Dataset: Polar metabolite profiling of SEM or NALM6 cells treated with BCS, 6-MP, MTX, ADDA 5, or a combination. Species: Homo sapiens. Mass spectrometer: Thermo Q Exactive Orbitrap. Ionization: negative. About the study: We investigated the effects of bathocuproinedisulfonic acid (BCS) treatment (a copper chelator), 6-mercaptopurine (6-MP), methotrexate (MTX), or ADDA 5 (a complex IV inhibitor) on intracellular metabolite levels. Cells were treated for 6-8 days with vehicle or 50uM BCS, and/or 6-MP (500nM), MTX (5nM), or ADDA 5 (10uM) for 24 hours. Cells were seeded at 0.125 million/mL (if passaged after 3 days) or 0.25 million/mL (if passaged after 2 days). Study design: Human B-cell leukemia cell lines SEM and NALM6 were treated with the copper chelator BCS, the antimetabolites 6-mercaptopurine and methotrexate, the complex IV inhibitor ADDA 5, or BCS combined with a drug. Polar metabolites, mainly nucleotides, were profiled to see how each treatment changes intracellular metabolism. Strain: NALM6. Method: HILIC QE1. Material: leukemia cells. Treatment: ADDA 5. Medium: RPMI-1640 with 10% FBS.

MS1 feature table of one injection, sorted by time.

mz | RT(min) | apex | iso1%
138.020 | 14.28 | 2.3e6 | 6
170.010 | 14.28 | 2.1e6 | -
105.019 | 14.28 | 2.0e6 | 3
116.929 | 14.28 | 1.1e6 | -
185.987 | 14.28 | 1.1e6 | -
106.996 | 14.28 | 9.9e5 | -
99.009 | 14.28 | 9.4e5 | -
123.999 | 14.28 | 8.5e5 | 5
122.025 | 14.28 | 8.1e5 | 7
80.965 | 14.28 | 8.0e5 | -
165.041 | 14.28 | 6.5e5 | -
166.015 | 14.28 | 6.3e5 | 10
134.047 | 14.28 | 6.3e5 | -
126.020 | 14.28 | 5.5e5 | -
123.009 | 14.28 | 4.8e5 | -
212.075 | 14.28 | 4.5e5 | -
154.947 | 14.28 | 4.5e5 | -
177.031 | 14.28 | 4.1e5 | -
229.977 | 14.31 | 1.4e6 | -
88.988 | 14.31 | 1.4e6 | -
293.176 | 14.31 | 5.1e5 | -
73.017 | 14.39 | 1.3e6 | -
335.017 | 14.39 | 1.3e6 | 16
229.977 | 14.39 | 8.9e5 | -
76.988 | 14.39 | 6.1e5 | -
229.977 | 14.44 | 1.7e6 | -
111.009 | 14.44 | 1.4e6 | -
191.020 | 14.44 | 1.4e6 | -
251.016 | 14.44 | 1.1e6 | 6
254.016 | 14.44 | 6.9e5 | -
73.017 | 14.53 | 1.2e6 | -
103.004 | 14.53 | 8.7e5 | -
174.017 | 14.53 | 6.3e5 | -
138.020 | 14.55 | 2.2e6 | -
229.977 | 14.55 | 1.7e6 | 9
115.004 | 14.55 | 1.3e6 | -
106.996 | 14.55 | 1.1e6 | -
94.981 | 14.58 | 3.8e6 | -
105.019 | 14.58 | 2.1e6 | -
76.988 | 14.58 | 5.0e5 | -
152.989 | 14.63 | 4.1e5 | -
145.014 | 14.69 | 2.3e6 | -
185.987 | 14.69 | 1.2e6 | 8
106.996 | 14.69 | 1.1e6 | -
154.948 | 14.69 | 6.3e5 | -
155.000 | 14.69 | 4.1e5 | -
251.016 | 14.72 | 8.6e5 | -
254.016 | 14.72 | 4.1e5 | -
170.010 | 14.80 | 4.6e6 | 6
175.025 | 14.80 | 4.3e6 | -
129.020 | 14.80 | 3.7e6 | 5
147.030 | 14.80 | 3.6e6 | 6
145.014 | 14.80 | 3.0e6 | -
306.986 | 14.80 | 2.8e6 | -
138.020 | 14.80 | 2.2e6 | -
127.004 | 14.80 | 2.1e6 | 6
229.977 | 14.80 | 1.8e6 | -
88.988 | 14.80 | 1.6e6 | -
194.906 | 14.80 | 1.5e6 | -
116.929 | 14.80 | 1.5e6 | -
172.958 | 14.80 | 1.3e6 | -
251.016 | 14.80 | 1.1e6 | 9
191.020 | 14.80 | 1.1e6 | -
110.025 | 14.80 | 1.0e6 | -
99.009 | 14.80 | 9.2e5 | -
88.004 | 14.80 | 9.1e5 | -
101.025 | 14.80 | 8.7e5 | -
89.025 | 14.80 | 8.5e5 | -
87.009 | 14.80 | 7.2e5 | -
257.982 | 14.80 | 6.9e5 | -
76.970 | 14.80 | 6.1e5 | -
254.016 | 14.80 | 5.2e5 | -
127.999 | 14.80 | 5.0e5 | -
161.009 | 14.80 | 4.7e5 | -
336.021 | 14.80 | 4.6e5 | -
85.004 | 14.80 | 4.3e5 | -
166.999 | 14.80 | 4.3e5 | -
74.025 | 14.80 | 4.3e5 | -
188.020 | 14.80 | 4.0e5 | -
103.004 | 14.88 | 7.5e5 | -
381.971 | 14.96 | 4.6e6 | 12
335.017 | 14.96 | 3.3e6 | 15
251.016 | 14.96 | 1.2e6 | -
229.977 | 14.96 | 1.1e6 | -
255.233 | 14.96 | 8.2e5 | -
364.991 | 14.96 | 7.8e5 | 18
293.176 | 14.96 | 7.6e5 | 21
254.016 | 14.96 | 5.2e5 | -
80.965 | 14.99 | 1.2e6 | -
111.009 | 14.99 | 1.1e6 | -
75.009 | 14.99 | 7.7e5 | -
83.025 | 14.99 | 4.2e5 | -
105.019 | 15.02 | 2.5e6 | 4
89.025 | 15.02 | 9.5e5 | -
129.031 | 15.02 | 7.9e5 | -
76.970 | 15.02 | 5.6e5 | -
321.001 | 15.02 | 4.8e5 | -
98.025 | 15.02 | 4.2e5 | -
86.025 | 15.02 | 4.0e5 | -
306.986 | 15.04 | 2.5e6 | -
